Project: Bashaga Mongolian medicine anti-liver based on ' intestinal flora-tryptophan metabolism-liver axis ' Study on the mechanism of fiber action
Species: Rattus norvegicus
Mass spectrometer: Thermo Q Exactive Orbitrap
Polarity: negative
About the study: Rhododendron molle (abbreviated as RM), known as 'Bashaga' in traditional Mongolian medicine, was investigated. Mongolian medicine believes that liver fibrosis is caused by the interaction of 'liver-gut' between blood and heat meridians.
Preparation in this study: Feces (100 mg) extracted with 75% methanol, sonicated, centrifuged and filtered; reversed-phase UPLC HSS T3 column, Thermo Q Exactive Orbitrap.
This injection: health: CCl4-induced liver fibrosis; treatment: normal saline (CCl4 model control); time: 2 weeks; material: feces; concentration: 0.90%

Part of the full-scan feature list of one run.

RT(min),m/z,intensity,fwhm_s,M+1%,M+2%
1.91,261.8749,5.6e4,21,-,-
1.91,187.8499,5.0e4,45,-,-
1.91,178.9151,4.7e4,32,-,-
1.91,247.8538,4.7e4,21,-,-
1.91,303.9387,4.4e4,17,-,-
1.91,259.8353,4.2e4,45,-,-
1.91,180.9181,4.2e4,47,-,-
1.91,231.8945,3.8e4,45,-,-
1.91,228.8208,3.4e4,34,-,-
1.91,165.8936,3.3e4,28,-,-
1.91,174.8631,3.0e4,26,-,-
1.91,215.9261,2.9e4,13,-,-
1.91,165.8431,2.9e4,21,-,-
1.91,153.8990,2.8e4,24,-,-
1.91,295.8432,2.7e4,21,-,-
1.91,158.8922,2.7e4,38,-,-
1.91,214.8588,2.7e4,41,-,-
1.94,146.0449,3.7e5,17,-,-
1.94,203.8553,1.3e5,26,-,-
1.94,483.1358,1.2e5,13,-,-
1.94,204.8632,1.1e5,26,-,-
1.94,201.8014,1.1e5,30,-,-
1.94,278.8649,1.0e5,24,-,-
1.94,245.9708,8.4e4,17,-,-
1.94,206.8603,8.3e4,26,-,-
1.94,196.8845,8.1e4,52,-,-
1.94,189.8654,7.2e4,45,-,-
1.94,301.9418,7.2e4,21,-,-
1.94,197.9017,6.7e4,28,-,-
1.94,199.8504,6.5e4,47,-,-
1.94,205.8604,6.4e4,47,-,-
1.94,193.8149,6.0e4,34,-,-
1.94,217.8536,5.6e4,49,-,-
1.94,182.9186,5.3e4,28,-,-
1.94,197.8891,4.8e4,28,-,-
1.94,257.8565,4.6e4,49,-,-
1.94,319.9336,4.2e4,19,-,-
1.94,106.9425,4.2e4,43,-,-
1.94,326.8465,4.1e4,24,-,-
1.94,290.9685,4.0e4,13,-,-
1.94,116.9230,4.0e4,43,-,-
1.94,295.8313,3.3e4,21,-,-
1.94,173.8704,3.3e4,21,-,-
1.94,344.9555,3.2e4,17,-,-
1.94,244.8845,3.2e4,21,-,-
1.94,233.8432,3.0e4,24,-,-
1.98,276.8678,2.9e5,26,-,-
1.98,103.9190,2.3e5,54,-,-
1.98,225.9263,1.6e5,28,-,-
1.98,217.0826,1.5e5,11,-,-
1.98,240.9019,1.5e5,28,-,-
1.98,102.9475,1.2e5,56,-,-
1.98,124.8901,1.2e5,32,-,-
1.98,179.9355,1.2e5,53,-,-
1.98,173.9254,1.0e5,60,-,-
1.98,203.8448,8.5e4,30,-,-
1.98,270.9107,6.5e4,15,-,-
1.98,242.8873,6.5e4,26,-,-
1.98,163.9127,6.2e4,49,-,-
1.98,123.9009,5.2e4,30,-,-
1.98,233.8795,4.5e4,21,-,-
1.98,272.9079,4.3e4,15,-,-
1.98,152.8938,3.1e4,17,-,-
1.98,207.8318,2.9e4,24,-,-
1.98,315.9217,2.9e4,11,-,-
1.98,229.0463,2.8e4,11,-,-
2.01,122.8930,4.0e5,32,-,-
2.01,172.0607,4.0e5,23,-,-
2.01,176.8361,2.8e5,30,-,-
2.01,178.8332,2.6e5,30,-,-
2.01,259.8777,1.7e5,26,-,-
2.01,262.0020,1.6e5,15,-,-
2.01,157.8620,1.4e5,30,-,-
2.01,322.1145,1.3e5,26,-,-
2.01,180.8303,8.5e4,32,-,-
2.01,213.9161,8.4e4,32,-,-
2.01,159.8591,8.2e4,30,-,-
2.01,205.8525,7.0e4,26,-,-
2.01,278.9922,6.4e4,13,-,-
2.01,317.9367,6.2e4,19,-,-
2.01,269.9066,5.8e4,23,-,-
2.01,128.0706,5.8e4,23,-,-
2.01,260.9941,4.7e4,13,-,-
2.01,314.9686,4.5e4,21,-,-
2.01,213.8827,4.4e4,45,-,-
2.01,230.8744,4.1e4,21,-,-
2.01,142.8749,3.8e4,24,-,-
2.01,144.8719,3.3e4,21,-,-
2.01,228.9044,3.1e4,24,-,-
2.01,271.9864,2.7e4,17,-,-
2.05,337.9943,4.0e4,13,-,-
2.08,665.2148,2.2e5,13,36,-
2.08,244.0461,1.1e5,15,-,-
2.08,350.1095,9.3e4,23,-,-
2.08,728.2104,8.2e4,13,-,-
2.08,711.2198,6.7e4,21,-,-
2.08,323.0286,5.8e4,17,-,-
2.08,261.9292,5.1e4,11,-,-
2.08,263.0344,4.7e4,13,-,-
2.08,182.0451,4.4e4,13,-,-
2.08,116.9238,3.6e4,38,-,-
2.08,783.1499,3.5e4,8,-,-
2.08,325.1142,3.5e4,11,-,-
2.08,228.9673,2.7e4,17,-,-
2.12,202.0286,4.7e5,8,-,-
2.12,236.0232,4.1e5,10,-,-
2.12,245.0778,3.8e5,9,-,-
2.12,206.9964,3.6e5,9,-,-
2.12,150.0412,3.2e5,9,-,-
2.12,549.1676,2.2e5,15,18,-
2.12,227.9365,2.2e5,8,-,-
2.12,242.0781,2.1e5,10,-,-
2.12,233.9723,1.9e5,9,-,-
2.12,184.0721,1.6e5,10,-,-
2.12,566.1575,1.6e5,15,27,-
2.12,101.0232,1.6e5,10,-,-
2.12,209.0121,1.5e5,10,-,-
2.12,163.0603,1.5e5,13,-,-
2.12,187.1081,1.4e5,9,-,-
2.12,124.0063,1.3e5,8,-,-
2.12,473.1513,1.2e5,13,-,-
2.12,140.0819,1.2e5,8,-,-
2.12,459.1357,1.2e5,13,-,-
2.12,341.1091,1.2e5,10,-,-
2.12,231.0984,1.1e5,8,-,-
2.12,519.1569,1.1e5,10,-,-
2.12,149.0446,1.1e5,10,-,-
2.12,238.9762,1.1e5,11,-,-
2.12,243.0001,1.1e5,9,-,-
2.12,306.1130,1.1e5,10,-,-
2.12,536.1471,1.0e5,10,-,-
2.12,217.1190,1.0e5,9,-,-
2.12,499.0401,1.0e5,15,-,-
2.12,250.9979,1.0e5,11,-,-
2.12,153.0296,1.0e5,9,-,-
2.12,188.0016,9.8e4,11,-,-
2.12,197.0422,9.4e4,9,-,-
2.12,218.1030,9.4e4,10,-,-
2.12,244.9391,9.3e4,13,-,-
2.12,476.1260,9.2e4,13,-,-
2.12,458.0614,9.2e4,10,-,-
2.12,208.0281,8.9e4,10,-,-
2.12,462.1105,8.7e4,10,-,-
2.12,339.0940,8.6e4,15,-,-
2.12,200.9970,8.0e4,11,-,-
2.12,204.0872,8.0e4,13,-,-
2.12,254.0340,8.0e4,11,-,-
2.12,178.0172,7.5e4,11,-,-
2.12,603.1779,7.4e4,9,-,-
2.12,291.0837,7.0e4,9,-,-
2.12,200.9491,6.6e4,13,-,-
2.12,228.0987,6.5e4,13,-,-
2.12,163.0241,6.4e4,10,-,-
2.12,327.0961,6.4e4,8,-,-
2.12,174.0764,6.2e4,13,-,-
2.12,357.0499,6.1e4,10,-,-
2.12,318.1306,6.1e4,11,-,-
2.12,222.9915,6.0e4,8,-,-
2.12,262.0932,5.9e4,17,-,-
2.12,250.0391,5.7e4,13,-,-
2.12,175.0604,5.6e4,13,-,-
2.12,621.0979,5.4e4,15,-,-
2.12,215.1146,5.3e4,9,-,-
2.12,158.0813,5.3e4,11,-,-
2.12,135.0434,5.2e4,9,-,-
2.12,333.1306,5.1e4,15,-,-
2.12,281.0881,5.0e4,13,-,-
2.12,269.8792,4.8e4,8,-,-
2.12,163.0062,4.8e4,6,-,-
2.12,267.0182,4.6e4,10,-,-
2.12,234.0074,4.6e4,11,-,-
2.12,262.0570,4.6e4,11,-,-
2.12,273.1094,4.6e4,13,-,-
2.12,337.0706,4.1e4,13,-,-
2.12,239.0229,3.5e4,11,-,-
2.12,335.1461,3.4e4,23,-,-
2.12,188.0922,3.4e4,15,-,-
2.12,261.9417,3.3e4,8,-,-
2.12,828.2706,3.1e4,9,-,-
2.12,125.0233,3.1e4,17,-,-
2.12,116.0342,2.9e4,30,-,-
2.15,171.9461,3.6e5,11,-,-
2.15,231.9313,2.4e5,56,-,-
2.15,305.1355,1.7e5,13,-,-
2.15,243.1349,1.6e5,10,-,-
2.15,188.9486,1.6e5,9,-,-
2.15,231.9673,1.3e5,6,-,-
2.15,309.0401,1.0e5,9,-,-
2.15,233.9468,9.6e4,9,-,-
2.15,218.9819,9.3e4,9,-,-
2.15,305.0813,9.3e4,9,-,-
2.15,251.0772,9.1e4,13,-,-
2.15,346.0559,8.7e4,9,-,-
2.15,229.9522,8.6e4,6,-,-
2.15,144.9584,6.9e4,11,-,-
2.15,385.0380,6.5e4,11,-,-
2.15,288.1204,6.3e4,17,-,-
2.15,262.1297,6.1e4,13,-,-
2.15,259.8717,5.2e4,9,-,-
2.15,235.9723,4.2e4,9,-,-
2.15,989.3196,3.7e4,13,-,-
2.15,319.1148,3.7e4,19,-,-
2.15,563.1829,3.4e4,11,-,-
2.15,127.0138,3.4e4,47,-,-
2.15,266.0342,3.2e4,11,-,-
2.15,215.0669,2.9e4,19,-,-
2.19,280.1039,1.6e5,11,-,-
2.19,205.0283,1.5e5,11,-,-
2.19,213.8887,9.4e4,11,-,-
2.19,190.0714,6.2e4,11,-,-
2.19,211.0278,5.4e4,11,-,-
2.19,178.9197,4.8e4,9,-,-
2.19,721.2038,4.1e4,11,-,-
2.19,698.1989,3.5e4,17,-,-
2.19,615.1775,3.0e4,13,-,-
2.19,145.0497,2.9e4,9,-,-
2.22,174.0400,4.6e5,11,8,-
2.22,275.1251,2.8e5,13,13,-
2.22,148.0428,1.3e5,11,-,-
2.22,377.1568,9.8e4,15,-,-
2.22,293.9743,9.7e4,9,-,-
2.22,281.1256,8.7e4,11,-,-
2.22,273.9662,8.7e4,9,-,-
2.22,149.9121,5.2e4,15,-,-
2.22,296.0887,5.1e4,13,-,-
2.22,334.0352,3.8e4,13,-,-
2.22,295.9391,3.2e4,13,-,-
2.22,295.0605,3.1e4,9,-,-
2.22,164.8945,3.0e4,41,-,-
2.22,292.9665,2.8e4,9,-,-
2.26,272.0890,3.5e5,13,12,-
2.26,221.9496,2.7e5,9,-,-
2.26,137.0346,2.4e5,13,-,-
2.26,511.1781,1.5e5,11,25,-
2.26,143.0452,1.3e5,9,-,-
2.26,240.9237,1.2e5,9,-,-
2.26,267.9552,9.6e4,11,-,-
2.26,284.9577,8.8e4,9,-,-
2.26,303.9358,8.0e4,9,-,-
2.26,312.9528,6.4e4,9,-,-
2.26,284.9455,5.7e4,7,-,-
2.26,185.0561,5.1e4,21,-,-
2.26,251.9826,4.7e4,9,-,-
2.26,137.8908,3.8e4,36,-,-
2.26,201.1239,3.4e4,17,-,-
2.26,372.0139,3.4e4,9,-,-
2.26,223.9370,3.3e4,9,-,-
2.26,312.0950,3.0e4,9,-,-
2.30,284.8634,1.0e5,9,-,-
2.30,282.8663,9.6e4,9,-,-
2.30,309.8854,5.0e4,9,-,-
2.30,292.8955,4.6e4,9,-,-
2.30,156.8939,4.2e4,47,-,-
2.30,145.9226,3.1e4,45,-,-
2.30,294.8923,3.1e4,9,-,-
2.33,199.8044,4.2e5,11,-,-
2.33,161.9127,3.3e5,17,-,-
2.33,176.8361,2.3e5,15,-,-
2.33,307.8561,2.3e5,17,-,-
2.33,178.8332,2.2e5,13,-,-
2.33,125.8720,2.0e5,15,-,-
2.33,209.9486,1.8e5,15,14,16
2.33,224.9210,1.5e5,17,-,-
2.33,146.9225,1.3e5,64,-,-
2.33,240.9019,1.2e5,11,-,-
2.33,352.8539,1.2e5,17,-,-
2.33,278.8412,7.5e4,11,-,-
2.33,104.9267,6.8e4,51,-,-
2.33,391.1363,5.1e4,17,-,-
2.33,173.8705,4.9e4,13,-,-
2.33,263.8662,4.3e4,13,-,-
2.33,200.8582,4.2e4,11,-,-
2.33,160.8918,3.8e4,45,-,-
2.33,233.9304,3.8e4,43,-,-
2.33,246.8640,3.8e4,13,-,-
2.33,295.8314,3.0e4,9,-,-
2.37,252.9162,2.2e5,15,-,-
2.37,261.8510,2.2e5,15,-,-
2.37,145.9298,1.3e5,70,-,-
2.37,278.8532,9.5e4,15,-,-
2.37,188.8576,8.6e4,45,-,-
2.37,262.8584,8.6e4,15,-,-
2.37,225.8971,8.4e4,13,-,-
2.37,309.8564,7.3e4,11,-,-
2.37,162.8925,6.5e4,54,-,-
2.37,163.9405,5.6e4,47,-,-
2.37,280.8686,5.1e4,45,-,-
2.37,159.8929,4.6e4,49,-,-
2.37,162.9129,4.3e4,45,-,-
2.37,176.0345,3.6e4,52,-,-
2.37,290.8539,3.2e4,13,-,-
2.41,147.0289,4.4e5,13,-,-
2.41,243.9921,3.5e4,9,-,-
2.44,291.0182,5.0e5,13,-,-
2.44,399.1147,4.7e5,10,-,-
2.44,257.9711,4.4e5,6,-,-
2.44,164.0569,3.3e5,8,-,-
2.44,390.0137,3.1e5,10,-,-
2.44,144.9224,2.8e5,55,-,-
2.44,171.9097,2.5e5,47,-,-
2.44,240.9683,2.5e5,6,-,-
2.44,232.0824,2.4e5,19,-,-
2.44,179.0012,2.4e5,10,-,-
2.44,236.0233,2.3e5,10,-,-
2.44,152.0223,2.1e5,6,-,-
2.44,299.1361,2.1e5,8,-,-
2.44,401.1306,2.1e5,8,-,-
2.44,116.9199,2.1e5,23,-,-
2.44,177.0761,1.8e5,10,-,-
2.44,129.0182,1.7e5,17,-,-
2.44,473.1515,1.7e5,10,-,-
2.44,379.1723,1.6e5,10,-,-
2.44,561.1671,1.5e5,8,-,-
2.44,132.9224,1.4e5,8,-,-
2.44,723.2197,1.4e5,8,-,-
2.44,232.9755,1.3e5,10,-,-
2.44,168.0658,1.3e5,15,-,-
2.44,350.1099,1.2e5,10,-,-
2.44,545.1726,1.1e5,8,-,-
2.44,190.0714,1.1e5,8,-,-
2.44,261.0073,1.1e5,8,-,-
2.44,358.1622,9.9e4,13,-,-
2.44,797.2565,9.9e4,26,-,-
2.44,665.2150,9.8e4,11,-,-
2.44,591.1775,9.7e4,8,-,-
2.44,341.1087,9.1e4,11,-,-
2.44,266.0343,9.1e4,8,-,-
2.44,328.1517,9.1e4,17,-,-
2.44,635.2039,8.6e4,8,-,-
2.44,608.1684,8.4e4,6,-,-
2.44,160.0243,8.4e4,17,-,-
2.44,735.2196,8.1e4,8,-,-
2.44,206.0123,8.1e4,10,-,-
2.44,536.1471,7.6e4,6,-,-
2.44,264.0738,7.5e4,6,-,-
2.44,113.9250,7.3e4,30,-,-
2.44,413.1311,7.0e4,13,-,-
2.44,843.2617,6.6e4,23,-,-
2.44,359.1463,6.6e4,15,-,-
2.44,132.8991,5.9e4,28,-,-
2.47,355.1248,5.2e5,10,15,-
2.47,200.0559,4.1e5,13,-,-
2.47,186.0401,4.0e5,10,-,-
2.47,251.0231,3.9e5,13,-,-
2.47,154.0500,3.7e5,8,-,-
2.47,320.0989,3.6e5,10,-,-
2.47,301.1043,2.9e5,8,-,-
2.47,320.0446,2.8e5,8,-,-
2.47,279.0182,2.8e5,13,-,-
2.47,222.0440,2.6e5,8,-,-
2.47,289.1406,2.3e5,13,-,-
2.47,237.0073,2.3e5,10,-,-
2.47,357.0500,2.2e5,10,-,-
2.47,260.0776,2.2e5,10,-,-
2.47,281.0337,2.1e5,10,-,-
2.47,419.1316,2.0e5,6,-,-
2.47,277.0387,2.0e5,13,-,-
2.47,216.0509,2.0e5,8,-,-
2.47,244.0825,2.0e5,15,-,-
2.47,234.0076,1.8e5,10,-,-
2.47,152.0343,1.8e5,8,-,-
2.47,167.0374,1.7e5,8,-,-
2.47,215.9728,1.6e5,10,-,-
2.47,335.0919,1.6e5,13,-,-
2.47,253.0388,1.6e5,15,-,-
2.47,238.0719,1.5e5,8,-,-
2.47,313.1408,1.5e5,15,-,-
2.47,187.0717,1.4e5,10,-,-
2.47,207.0328,1.4e5,8,-,-
2.47,231.0984,1.4e5,13,-,-
2.47,238.0390,1.3e5,8,-,-
2.47,217.0173,1.2e5,25,-,-
2.47,302.1359,1.2e5,17,-,-
2.47,307.0607,1.2e5,10,-,-
2.47,405.1153,1.1e5,8,-,-
2.47,228.0987,1.1e5,13,-,-
2.47,308.0918,1.1e5,8,-,-
2.47,201.0511,1.1e5,8,-,-
2.47,249.0074,1.1e5,13,-,-
2.47,265.0389,1.0e5,25,-,-
2.47,189.0398,1.0e5,13,-,-
2.47,195.0326,1.0e5,10,-,-
2.47,270.1099,1.0e5,13,-,-
2.47,216.0986,1.0e5,8,-,-
2.47,159.0289,9.9e4,10,-,-
2.47,287.1252,9.9e4,21,-,-
2.47,198.0878,9.9e4,8,-,-
2.47,423.0609,9.8e4,8,-,-
2.47,245.0778,9.7e4,8,-,-
2.47,229.0827,9.7e4,15,-,-
2.47,191.0555,9.6e4,13,-,-
2.47,557.0448,9.5e4,10,-,-
2.47,333.1306,9.5e4,10,-,-
2.47,300.1204,9.3e4,13,-,-
2.47,339.0938,9.0e4,8,-,-
2.47,295.1037,8.7e4,13,-,-
2.47,276.0729,8.6e4,15,-,-
2.47,242.1146,8.6e4,10,-,-
2.47,336.0762,8.4e4,19,-,-
2.47,258.1100,8.4e4,17,-,-
